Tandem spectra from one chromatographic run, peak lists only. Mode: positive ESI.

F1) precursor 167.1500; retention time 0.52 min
m/z:84.9594 | ab:100
m/z:102.9698 | ab:26
m/z:120.9803 | ab:16
m/z:125.9857 | ab:3
m/z:143.9962 | ab:7
m/z:167.1536 | ab:43

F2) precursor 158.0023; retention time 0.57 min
m/z:75.9353 | ab:5
m/z:78.9969 | ab:10
m/z:97.0072 | ab:42
m/z:106.9914 | ab:53
m/z:111.9678 | ab:9
m/z:116.9613 | ab:10
m/z:125.0020 | ab:100
m/z:129.9784 | ab:5
m/z:134.9718 | ab:10

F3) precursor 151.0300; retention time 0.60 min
m/z:82.0135 | ab:8
m/z:86.9924 | ab:9
m/z:100.0239 | ab:49
m/z:105.0028 | ab:27
m/z:106.9758 | ab:11
m/z:107.9774 | ab:3
m/z:109.9783 | ab:4
m/z:110.0082 | ab:10
m/z:115.9810 | ab:7
m/z:118.0343 | ab:13
m/z:118.9834 | ab:16
m/z:123.0133 | ab:4
m/z:127.9885 | ab:12
m/z:128.0186 | ab:100
m/z:132.9022 | ab:4
m/z:146.0292 | ab:14

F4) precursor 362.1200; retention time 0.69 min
m/z:95.0489 | ab:2
m/z:119.0486 | ab:10
m/z:123.0432 | ab:13
m/z:147.0437 | ab:10
m/z:165.0539 | ab:11
m/z:197.1273 | ab:4
m/z:198.0751 | ab:51
m/z:318.1037 | ab:2
m/z:327.0695 | ab:3
m/z:344.0769 | ab:2
m/z:345.0783 | ab:2
m/z:362.1235 | ab:100

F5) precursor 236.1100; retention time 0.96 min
m/z:159.0647 | ab:100
m/z:190.0850 | ab:3
m/z:218.0803 | ab:7
m/z:218.1170 | ab:7

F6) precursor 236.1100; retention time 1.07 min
m/z:159.0646 | ab:100

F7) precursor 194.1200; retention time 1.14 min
m/z:107.0487 | ab:3
m/z:135.0434 | ab:41
m/z:176.0694 | ab:2
m/z:176.1048 | ab:1
m/z:194.1166 | ab:100

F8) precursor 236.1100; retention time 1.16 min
m/z:159.0646 | ab:100
m/z:190.0848 | ab:6
m/z:218.0638 | ab:5
m/z:218.0954 | ab:3
m/z:218.1170 | ab:9

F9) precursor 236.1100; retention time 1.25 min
m/z:159.0646 | ab:100
m/z:166.0497 | ab:5
m/z:177.0531 | ab:6
m/z:218.1160 | ab:5
m/z:236.1060 | ab:9

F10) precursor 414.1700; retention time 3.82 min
m/z:189.0902 | ab:23
m/z:199.1102 | ab:24
m/z:213.0902 | ab:23
m/z:245.1165 | ab:23
m/z:255.1010 | ab:29
m/z:259.0956 | ab:24
m/z:273.1104 | ab:39
m/z:287.1261 | ab:29
m/z:301.1050 | ab:27
m/z:305.1002 | ab:27
m/z:315.1202 | ab:45
m/z:333.0949 | ab:39
m/z:333.1319 | ab:58
m/z:351.1054 | ab:37
m/z:351.1436 | ab:41
m/z:361.0890 | ab:34
m/z:361.1272 | ab:72
m/z:361.1637 | ab:26
m/z:379.0926 | ab:74
m/z:379.1414 | ab:100
m/z:397.1064 | ab:48
m/z:397.1498 | ab:28

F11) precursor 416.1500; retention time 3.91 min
m/z:99.0436 | ab:31
m/z:229.0846 | ab:29
m/z:257.0792 | ab:23
m/z:261.1106 | ab:24
m/z:275.0896 | ab:36
m/z:289.1051 | ab:36
m/z:293.1004 | ab:27
m/z:303.0841 | ab:30
m/z:307.1154 | ab:29
m/z:317.1000 | ab:39
m/z:317.1367 | ab:32
m/z:321.0953 | ab:26
m/z:335.1103 | ab:57
m/z:345.1326 | ab:31
m/z:349.0901 | ab:25
m/z:353.1223 | ab:53
m/z:363.1027 | ab:52
m/z:363.1442 | ab:61
m/z:372.1949 | ab:26
m/z:381.1148 | ab:100
m/z:381.1543 | ab:33
m/z:399.1256 | ab:32

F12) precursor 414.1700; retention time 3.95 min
m/z:217.0857 | ab:21
m/z:245.1160 | ab:23
m/z:247.0954 | ab:21
m/z:273.0741 | ab:25
m/z:273.1106 | ab:22
m/z:287.1259 | ab:31
m/z:301.1052 | ab:23
m/z:305.1000 | ab:23
m/z:315.1212 | ab:38
m/z:319.1165 | ab:31
m/z:333.0950 | ab:25
m/z:333.1316 | ab:60
m/z:337.1269 | ab:23
m/z:343.1155 | ab:21
m/z:351.1053 | ab:45
m/z:351.1427 | ab:30
m/z:361.0891 | ab:28
m/z:361.1272 | ab:61
m/z:379.0986 | ab:58
m/z:379.1376 | ab:100
m/z:397.1111 | ab:30
m/z:397.1489 | ab:30

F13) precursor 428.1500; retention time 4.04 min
m/z:227.1060 | ab:30
m/z:243.1000 | ab:30
m/z:255.1009 | ab:28
m/z:273.1118 | ab:26
m/z:301.1059 | ab:50
m/z:305.1001 | ab:29
m/z:311.1248 | ab:28
m/z:315.1217 | ab:27
m/z:319.1169 | ab:32
m/z:329.1004 | ab:31
m/z:329.1372 | ab:43
m/z:333.0951 | ab:29
m/z:347.1114 | ab:75
m/z:347.1475 | ab:38
m/z:357.1320 | ab:28
m/z:365.1207 | ab:62
m/z:375.0988 | ab:50
m/z:375.1451 | ab:69
m/z:393.1101 | ab:100
m/z:393.1532 | ab:56
m/z:411.1214 | ab:52
m/z:411.1664 | ab:30

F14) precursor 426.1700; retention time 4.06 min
m/z:161.0953 | ab:13
m/z:227.1058 | ab:14
m/z:255.1003 | ab:22
m/z:283.1315 | ab:31
m/z:285.1108 | ab:26
m/z:299.1260 | ab:26
m/z:303.1207 | ab:22
m/z:313.1051 | ab:14
m/z:317.1006 | ab:21
m/z:327.1209 | ab:47
m/z:331.0806 | ab:13
m/z:331.1170 | ab:27
m/z:345.0945 | ab:25
m/z:345.1327 | ab:54
m/z:355.1170 | ab:27
m/z:363.1429 | ab:36
m/z:373.1269 | ab:68
m/z:373.1656 | ab:19
m/z:391.0985 | ab:30
m/z:391.1390 | ab:100
m/z:409.1060 | ab:25
m/z:409.1481 | ab:35

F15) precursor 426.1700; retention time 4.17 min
m/z:229.0842 | ab:23
m/z:271.0945 | ab:14
m/z:283.1313 | ab:24
m/z:285.1096 | ab:25
m/z:299.0918 | ab:17
m/z:299.1265 | ab:38
m/z:301.1056 | ab:21
m/z:313.1062 | ab:25
m/z:317.1363 | ab:25
m/z:327.1205 | ab:30
m/z:345.0948 | ab:24
m/z:345.1325 | ab:46
m/z:349.1278 | ab:23
m/z:355.1534 | ab:14
m/z:363.1059 | ab:23
m/z:363.1426 | ab:30
m/z:373.0862 | ab:14
m/z:373.1272 | ab:56
m/z:373.1645 | ab:24
m/z:391.0981 | ab:29
m/z:391.1385 | ab:100
m/z:409.1510 | ab:48

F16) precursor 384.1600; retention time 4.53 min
m/z:229.0849 | ab:20
m/z:229.1215 | ab:20
m/z:233.1168 | ab:18
m/z:243.1002 | ab:18
m/z:247.0954 | ab:20
m/z:261.1111 | ab:25
m/z:271.0948 | ab:19
m/z:275.1263 | ab:23
m/z:285.1101 | ab:21
m/z:285.1468 | ab:19
m/z:289.1057 | ab:46
m/z:303.1211 | ab:62
m/z:303.1573 | ab:20
m/z:317.0968 | ab:30
m/z:321.1314 | ab:42
m/z:331.1158 | ab:54
m/z:331.1518 | ab:24
m/z:335.1118 | ab:19
m/z:349.0892 | ab:21
m/z:349.1265 | ab:100
m/z:349.1642 | ab:35
m/z:367.1372 | ab:67

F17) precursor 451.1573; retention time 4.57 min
m/z:159.0800 | ab:30
m/z:169.0125 | ab:34
m/z:171.0794 | ab:13
m/z:187.0743 | ab:76
m/z:189.0898 | ab:14
m/z:199.0743 | ab:24
m/z:201.0901 | ab:12
m/z:203.0695 | ab:12
m/z:204.0773 | ab:34
m/z:205.0854 | ab:13
m/z:213.0901 | ab:12
m/z:217.0849 | ab:27
m/z:219.1006 | ab:79
m/z:231.1006 | ab:99
m/z:241.0849 | ab:12
m/z:249.1108 | ab:38
m/z:259.0944 | ab:62
m/z:313.1049 | ab:12
m/z:345.1329 | ab:12
m/z:419.1314 | ab:100
m/z:433.1484 | ab:13
m/z:451.1608 | ab:61

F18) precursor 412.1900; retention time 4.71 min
m/z:215.1055 | ab:26
m/z:229.0852 | ab:24
m/z:271.0950 | ab:32
m/z:271.1315 | ab:43
m/z:285.1098 | ab:29
m/z:287.1266 | ab:25
m/z:289.1052 | ab:30
m/z:303.1204 | ab:32
m/z:313.1419 | ab:39
m/z:317.0999 | ab:37
m/z:317.1374 | ab:31
m/z:331.1154 | ab:59
m/z:331.1529 | ab:50
m/z:335.1107 | ab:33
m/z:349.1264 | ab:59
m/z:349.1637 | ab:29
m/z:359.1100 | ab:33
m/z:359.1475 | ab:80
m/z:377.1207 | ab:100
m/z:377.1585 | ab:94
m/z:395.1254 | ab:69
m/z:395.1698 | ab:40

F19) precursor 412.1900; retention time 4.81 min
m/z:243.1001 | ab:21
m/z:271.0955 | ab:24
m/z:271.1314 | ab:27
m/z:285.1107 | ab:27
m/z:285.1472 | ab:27
m/z:289.1051 | ab:28
m/z:299.1264 | ab:27
m/z:303.1208 | ab:25
m/z:313.1411 | ab:39
m/z:317.1004 | ab:25
m/z:317.1376 | ab:32
m/z:331.1201 | ab:39
m/z:331.1462 | ab:38
m/z:341.1367 | ab:23
m/z:349.1259 | ab:40
m/z:349.1637 | ab:29
m/z:359.1097 | ab:30
m/z:359.1476 | ab:61
m/z:377.1202 | ab:78
m/z:377.1589 | ab:100
m/z:395.1239 | ab:35
m/z:395.1766 | ab:41

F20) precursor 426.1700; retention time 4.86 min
m/z:243.1009 | ab:20
m/z:257.1166 | ab:22
m/z:285.1101 | ab:25
m/z:299.1259 | ab:28
m/z:303.1205 | ab:27
m/z:313.1045 | ab:24
m/z:317.1360 | ab:23
m/z:327.1203 | ab:29
m/z:327.1578 | ab:27
m/z:331.1158 | ab:32
m/z:331.1532 | ab:20
m/z:345.1320 | ab:53
m/z:345.1690 | ab:23
m/z:355.1524 | ab:21
m/z:363.1417 | ab:54
m/z:373.1230 | ab:61
m/z:373.1708 | ab:32
m/z:391.0972 | ab:21
m/z:391.1357 | ab:100
m/z:391.1761 | ab:37
m/z:409.1487 | ab:52
m/z:426.1758 | ab:27

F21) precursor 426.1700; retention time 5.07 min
m/z:241.1213 | ab:24
m/z:243.1001 | ab:23
m/z:257.1157 | ab:25
m/z:271.1307 | ab:32
m/z:285.1108 | ab:47
m/z:299.1260 | ab:28
m/z:303.1207 | ab:25
m/z:313.1050 | ab:28
m/z:317.1369 | ab:32
m/z:327.1209 | ab:32
m/z:327.1581 | ab:32
m/z:331.1162 | ab:40
m/z:345.1313 | ab:66
m/z:345.1694 | ab:36
m/z:349.1260 | ab:23
m/z:355.1523 | ab:23
m/z:363.1398 | ab:48
m/z:373.1260 | ab:66
m/z:373.1650 | ab:39
m/z:391.1348 | ab:100
m/z:391.1835 | ab:48
m/z:409.1439 | ab:70

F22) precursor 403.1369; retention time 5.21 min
m/z:153.0534 | ab:8
m/z:157.0485 | ab:3
m/z:161.0948 | ab:3
m/z:167.0333 | ab:98
m/z:167.0690 | ab:7
m/z:183.0636 | ab:7
m/z:191.0688 | ab:8
m/z:209.0788 | ab:3
m/z:217.0844 | ab:7
m/z:221.0789 | ab:6
m/z:297.1456 | ab:3
m/z:357.1298 | ab:6
m/z:357.1694 | ab:5
m/z:367.1528 | ab:3
m/z:385.1628 | ab:6
m/z:403.1345 | ab:100

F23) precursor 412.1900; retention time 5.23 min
m/z:173.0953 | ab:22
m/z:215.1057 | ab:22
m/z:271.1307 | ab:25
m/z:285.1104 | ab:22
m/z:285.1458 | ab:26
m/z:289.1422 | ab:22
m/z:299.1260 | ab:31
m/z:303.1208 | ab:28
m/z:303.1564 | ab:22
m/z:313.1415 | ab:39
m/z:317.1366 | ab:40
m/z:331.1165 | ab:25
m/z:331.1523 | ab:54
m/z:335.1098 | ab:22
m/z:341.1367 | ab:33
m/z:349.1261 | ab:50
m/z:349.1639 | ab:36
m/z:359.1472 | ab:67
m/z:377.1200 | ab:59
m/z:377.1584 | ab:100
m/z:395.1238 | ab:34
m/z:395.1744 | ab:38

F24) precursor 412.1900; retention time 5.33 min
m/z:191.0693 | ab:22
m/z:231.1009 | ab:22
m/z:271.1324 | ab:40
m/z:285.1104 | ab:28
m/z:285.1464 | ab:29
m/z:289.1420 | ab:22
m/z:299.1261 | ab:29
m/z:303.1578 | ab:38
m/z:313.1412 | ab:48
m/z:317.1379 | ab:38
m/z:331.1160 | ab:28
m/z:331.1522 | ab:72
m/z:335.1479 | ab:24
m/z:341.1371 | ab:28
m/z:349.1286 | ab:37
m/z:349.1597 | ab:41
m/z:359.1095 | ab:23
m/z:359.1472 | ab:70
m/z:377.1223 | ab:57
m/z:377.1594 | ab:100
m/z:395.1308 | ab:38
m/z:395.1752 | ab:56

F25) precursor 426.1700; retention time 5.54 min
m/z:215.1057 | ab:23
m/z:257.1164 | ab:30
m/z:271.1314 | ab:23
m/z:285.1105 | ab:36
m/z:299.1260 | ab:29
m/z:303.1213 | ab:29
m/z:313.1047 | ab:34
m/z:317.1370 | ab:44
m/z:331.1156 | ab:37
m/z:345.1317 | ab:42
m/z:345.1686 | ab:54
m/z:349.1263 | ab:27
m/z:359.1105 | ab:27
m/z:363.1417 | ab:49
m/z:373.1242 | ab:39
m/z:373.1641 | ab:59
m/z:377.1213 | ab:24
m/z:391.1338 | ab:100
m/z:391.1817 | ab:55
m/z:409.1456 | ab:37
m/z:409.1852 | ab:29
m/z:426.1702 | ab:25

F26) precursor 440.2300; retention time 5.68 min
m/z:199.1102 | ab:26
m/z:229.1216 | ab:26
m/z:257.1164 | ab:26
m/z:267.1362 | ab:31
m/z:271.1312 | ab:25
m/z:285.1107 | ab:26
m/z:299.1265 | ab:35
m/z:313.1414 | ab:38
m/z:317.1361 | ab:28
m/z:327.1212 | ab:36
m/z:331.1523 | ab:24
m/z:345.1313 | ab:42
m/z:359.1472 | ab:57
m/z:359.1852 | ab:29
m/z:363.1429 | ab:31
m/z:377.1207 | ab:26
m/z:377.1608 | ab:39
m/z:387.1382 | ab:50
m/z:387.1865 | ab:39
m/z:405.1505 | ab:100
m/z:405.1918 | ab:27
m/z:423.1615 | ab:48

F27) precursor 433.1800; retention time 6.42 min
m/z:107.0851 | ab:7
m/z:123.0801 | ab:7
m/z:135.0794 | ab:8
m/z:137.0959 | ab:6
m/z:139.0746 | ab:6
m/z:151.0000 | ab:14
m/z:161.0954 | ab:6
m/z:171.0795 | ab:6
m/z:179.0688 | ab:6
m/z:187.1115 | ab:8
m/z:189.0897 | ab:6
m/z:199.1124 | ab:6
m/z:211.1116 | ab:8
m/z:225.1261 | ab:7
m/z:239.1429 | ab:7
m/z:253.1221 | ab:8
m/z:271.1314 | ab:6
m/z:355.1526 | ab:9
m/z:387.1776 | ab:9
m/z:397.1596 | ab:6
m/z:415.1707 | ab:19
m/z:433.1846 | ab:100

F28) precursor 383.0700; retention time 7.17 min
m/z:288.1236 | ab:4
m/z:289.1320 | ab:80
m/z:303.1474 | ab:13
m/z:383.0739 | ab:100

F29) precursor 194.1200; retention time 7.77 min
m/z:100.0755 | ab:2
m/z:101.0787 | ab:2
m/z:107.0486 | ab:3
m/z:119.0486 | ab:10
m/z:120.0520 | ab:47
m/z:121.0545 | ab:49
m/z:135.0434 | ab:51
m/z:194.1166 | ab:100

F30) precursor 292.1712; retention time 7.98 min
m/z:100.0752 | ab:12
m/z:156.1376 | ab:100
m/z:292.1712 | ab:10

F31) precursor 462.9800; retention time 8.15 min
m/z:287.1163 | ab:81
m/z:301.1317 | ab:16
m/z:302.1397 | ab:3
m/z:303.1472 | ab:8
m/z:367.0431 | ab:26
m/z:369.0407 | ab:24
m/z:462.9818 | ab:100

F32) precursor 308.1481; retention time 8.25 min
m/z:116.0523 | ab:40
m/z:137.0411 | ab:1
m/z:172.1146 | ab:32
m/z:204.0865 | ab:2
m/z:308.1482 | ab:100

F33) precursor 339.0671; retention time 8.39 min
m/z:84.9593 | ab:100
m/z:89.9072 | ab:5
m/z:102.9698 | ab:7
m/z:229.1214 | ab:7
m/z:284.8951 | ab:5
m/z:288.0558 | ab:33
m/z:298.0417 | ab:7
m/z:306.0645 | ab:9
m/z:316.0511 | ab:97
m/z:324.0715 | ab:5
m/z:334.0602 | ab:17

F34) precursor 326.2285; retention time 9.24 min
m/z:141.1083 | ab:4
m/z:174.1269 | ab:48
m/z:175.1302 | ab:19
m/z:277.1443 | ab:4
m/z:326.2284 | ab:100

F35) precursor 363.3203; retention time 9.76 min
m/z:145.1005 | ab:4
m/z:149.0592 | ab:8
m/z:159.0798 | ab:5
m/z:173.0952 | ab:4
m/z:174.1272 | ab:10
m/z:183.1154 | ab:3
m/z:191.0694 | ab:44
m/z:194.1897 | ab:3
m/z:201.1270 | ab:3
m/z:215.1432 | ab:4
m/z:222.1844 | ab:100
m/z:225.1281 | ab:3
m/z:243.1362 | ab:5
m/z:254.2097 | ab:35
m/z:267.1740 | ab:3
m/z:267.2409 | ab:4
m/z:275.1625 | ab:3

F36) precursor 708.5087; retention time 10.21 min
m/z:162.0753 | ab:17
m/z:179.0194 | ab:3
m/z:180.0860 | ab:5
m/z:213.9628 | ab:4
m/z:327.0765 | ab:6
m/z:383.1418 | ab:34
m/z:383.1836 | ab:5
m/z:439.2007 | ab:49
m/z:495.2639 | ab:100
m/z:508.7661 | ab:3
m/z:551.3259 | ab:60
m/z:607.3858 | ab:56
m/z:652.1829 | ab:3
m/z:663.4510 | ab:38

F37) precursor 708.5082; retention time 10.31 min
m/z:162.0749 | ab:4
m/z:327.0779 | ab:11
m/z:383.1385 | ab:22
m/z:439.2018 | ab:55
m/z:439.2610 | ab:3
m/z:495.2637 | ab:100
m/z:551.3256 | ab:54
m/z:607.3875 | ab:45
m/z:663.4498 | ab:39

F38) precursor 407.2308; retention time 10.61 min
m/z:89.0591 | ab:7
m/z:95.0852 | ab:10
m/z:109.1012 | ab:8
m/z:155.1535 | ab:13
m/z:196.1110 | ab:23
m/z:237.2344 | ab:5
m/z:279.1480 | ab:10
m/z:291.1475 | ab:87
m/z:319.1429 | ab:39
m/z:332.1974 | ab:7
m/z:337.1527 | ab:12
m/z:351.1686 | ab:100
m/z:375.2074 | ab:7

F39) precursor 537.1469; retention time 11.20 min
m/z:91.0572 | ab:8
m/z:91.9124 | ab:4
m/z:148.1206 | ab:4
m/z:223.0632 | ab:6
m/z:225.0407 | ab:4
m/z:281.2933 | ab:36
m/z:282.2774 | ab:100
m/z:285.0082 | ab:17
m/z:299.0606 | ab:15
m/z:299.3041 | ab:17
m/z:331.9419 | ab:4
m/z:355.0702 | ab:30

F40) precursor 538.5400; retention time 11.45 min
m/z:281.2936 | ab:27
m/z:282.2745 | ab:79
m/z:282.3024 | ab:8
m/z:283.2811 | ab:100
m/z:299.3041 | ab:19
m/z:300.3072 | ab:22
m/z:538.5364 | ab:14

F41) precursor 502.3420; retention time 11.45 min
m/z:289.0967 | ab:7
m/z:345.1600 | ab:29
m/z:401.2222 | ab:100
m/z:457.2843 | ab:48

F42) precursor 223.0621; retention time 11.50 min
m/z:112.9662 | ab:33
m/z:117.1254 | ab:6
m/z:140.9608 | ab:31
m/z:156.9684 | ab:7
m/z:158.9715 | ab:31
m/z:207.0320 | ab:10
m/z:223.0625 | ab:100

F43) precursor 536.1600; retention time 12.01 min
m/z:91.0570 | ab:13
m/z:149.0442 | ab:13
m/z:167.0548 | ab:29
m/z:223.0631 | ab:4
m/z:225.0419 | ab:4
m/z:239.0938 | ab:8
m/z:281.0493 | ab:10
m/z:283.0289 | ab:7
m/z:299.0601 | ab:100
m/z:344.9752 | ab:14
m/z:359.0270 | ab:9
m/z:415.0349 | ab:11
m/z:503.1063 | ab:3

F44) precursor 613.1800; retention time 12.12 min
m/z:91.0570 | ab:51
m/z:95.0852 | ab:9
m/z:167.0547 | ab:15
m/z:210.1845 | ab:13
m/z:239.0942 | ab:13
m/z:240.0949 | ab:14
m/z:241.0921 | ab:11
m/z:285.0076 | ab:20
m/z:286.0078 | ab:13
m/z:287.0049 | ab:14
m/z:288.0061 | ab:10
m/z:299.0601 | ab:6
m/z:300.0623 | ab:12
m/z:301.0583 | ab:13
m/z:302.0575 | ab:10
m/z:313.2717 | ab:34
m/z:341.3036 | ab:100
m/z:355.0690 | ab:15
m/z:356.0689 | ab:32
m/z:357.0661 | ab:31
m/z:358.0669 | ab:35
m/z:421.9959 | ab:9

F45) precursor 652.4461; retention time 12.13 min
m/z:327.0762 | ab:12
m/z:336.1169 | ab:3
m/z:383.1390 | ab:34
m/z:439.2015 | ab:50
m/z:495.2643 | ab:100
m/z:551.3259 | ab:63
m/z:603.8635 | ab:3
m/z:603.9654 | ab:3
m/z:607.3881 | ab:46

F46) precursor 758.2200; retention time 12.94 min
m/z:91.0571 | ab:36
m/z:114.0729 | ab:4
m/z:149.0440 | ab:18
m/z:167.0545 | ab:38
m/z:221.0831 | ab:8
m/z:225.0429 | ab:16
m/z:239.0937 | ab:17
m/z:281.0492 | ab:11
m/z:283.0284 | ab:4
m/z:285.0091 | ab:10
m/z:299.0602 | ab:100
m/z:342.9977 | ab:4
m/z:344.9750 | ab:14
m/z:355.0688 | ab:11
m/z:359.0268 | ab:35
m/z:415.0340 | ab:11
m/z:429.0850 | ab:10

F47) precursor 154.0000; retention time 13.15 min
m/z:89.0016 | ab:43
m/z:89.9619 | ab:5
m/z:90.0004 | ab:66
m/z:92.0061 | ab:4
m/z:98.0068 | ab:15
m/z:99.0053 | ab:30
m/z:101.0107 | ab:100
m/z:110.0159 | ab:23
m/z:112.0174 | ab:17
m/z:112.9659 | ab:19
m/z:112.9781 | ab:10
m/z:113.0162 | ab:16
m/z:117.9589 | ab:20
m/z:118.9595 | ab:4
m/z:119.9568 | ab:20
m/z:130.9663 | ab:5
m/z:130.9769 | ab:5
m/z:130.9881 | ab:19
m/z:135.9692 | ab:13
m/z:137.9672 | ab:12
m/z:140.9749 | ab:5
m/z:142.9726 | ab:5

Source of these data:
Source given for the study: environmental samples
Instrument: Q Exactive
Preparation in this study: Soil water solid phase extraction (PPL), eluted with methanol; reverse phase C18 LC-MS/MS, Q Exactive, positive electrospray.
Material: soil dissolved organic matter
Extract: solid phase extraction (PPL), methanol
Method: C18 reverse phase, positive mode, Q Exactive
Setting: Amazon rain-forest soil
Project: Soil DOM
